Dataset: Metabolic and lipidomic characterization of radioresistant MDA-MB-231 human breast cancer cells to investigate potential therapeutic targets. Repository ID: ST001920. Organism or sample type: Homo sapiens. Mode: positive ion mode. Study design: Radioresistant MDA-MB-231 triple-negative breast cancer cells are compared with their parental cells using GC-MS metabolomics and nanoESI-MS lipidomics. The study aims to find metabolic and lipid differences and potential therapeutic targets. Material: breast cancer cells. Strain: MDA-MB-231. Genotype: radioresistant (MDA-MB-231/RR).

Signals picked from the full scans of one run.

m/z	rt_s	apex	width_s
671.4	48	2.2e4	4
778.2	48	2.0e4	6
812.7	48	1.9e4	6
537.0	48	1.9e4	2
1042.9	48	1.9e4	2
894.7	48	1.8e4	3
610.5	48	3.5e4	18
779.1	48	3.5e4	1
782.5	48	3.0e4	5
832.7	48	2.4e4	8
768.4	49	2.8e4	3
684.1	49	2.7e4	3
811.6	49	2.0e4	5
896.8	49	2.7e4	4
752.6	49	2.2e4	1
607.9	49	1.9e4	6
1008.9	49	3.0e4	3
706.5	49	2.9e4	7
704.4	49	2.9e4	6
772.6	49	2.8e4	4
834.2	49	2.2e4	3
924.6	49	2.1e4	2
834.9	49	2.5e4	6
735.7	49	2.2e4	5
1044.8	49	2.1e4	4
616.7	49	2.0e4	4
830.9	49	1.9e4	7
920.9	49	1.9e4	7
1036.2	49	2.8e4	6
625.0	49	2.7e4	3
791.2	49	2.2e4	3
756.6	49	2.0e4	5
769.3	49	1.9e4	4
824.4	49	1.9e4	4
579.2	49	2.8e4	4
985.3	49	2.7e4	12
775.3	49	2.7e4	9
794.5	49	2.5e4	6
805.6	49	2.4e4	3
735.5	49	2.1e4	16
707.5	49	1.9e4	10
564.4	49	1.9e4	2
806.6	49	2.0e4	4
485.0	49	1.9e4	3
816.6	49	3.6e4	5
985.6	49	3.3e4	3
789.8	49	3.2e4	5
508.6	49	3.0e4	2
824.9	49	2.3e4	2
562.6	49	2.3e4	2
769.4	49	2.1e4	5
576.0	49	1.8e4	3
734.5	50	3.6e4	3
815.1	50	3.3e4	2
612.1	50	2.9e4	3
744.4	50	2.5e4	7
1034.5	50	2.3e4	7
782.7	50	2.9e4	2
577.7	50	2.5e4	1
1037.1	50	2.0e4	1
680.1	50	2.0e4	1
592.5	50	2.9e4	5
832.1	50	2.5e4	6
764.0	50	2.1e4	2
986.0	50	1.9e4	3
626.0	50	1.8e4	3
758.2	50	3.3e4	2
895.6	50	3.2e4	1
748.5	50	3.1e4	5
718.4	50	2.8e4	8
759.2	50	2.7e4	3
626.9	50	2.6e4	5
537.1	50	2.6e4	3
810.9	50	2.5e4	3
815.6	50	2.5e4	6
686.1	50	2.4e4	3
615.0	50	2.2e4	2
593.3	50	2.2e4	4
763.7	50	1.8e4	2
768.5	50	2.9e4	6
833.5	50	2.3e4	4
985.1	50	2.8e4	3
596.0	50	2.5e4	6
504.6	50	2.5e4	2
590.8	50	2.0e4	7
685.4	50	1.8e4	3
775.0	50	3.0e4	14
1015.4	50	2.3e4	10
1058.3	50	2.1e4	4
1169.5	50	2.5e4	2
686.2	50	2.4e4	4
685.1	50	2.1e4	6
613.3	50	1.9e4	2
733.8	51	2.9e4	4
721.4	51	2.6e4	7
823.0	51	2.6e4	7
1058.9	51	2.5e4	2
790.0	51	2.3e4	3
850.4	51	2.0e4	3
606.8	51	1.9e4	9
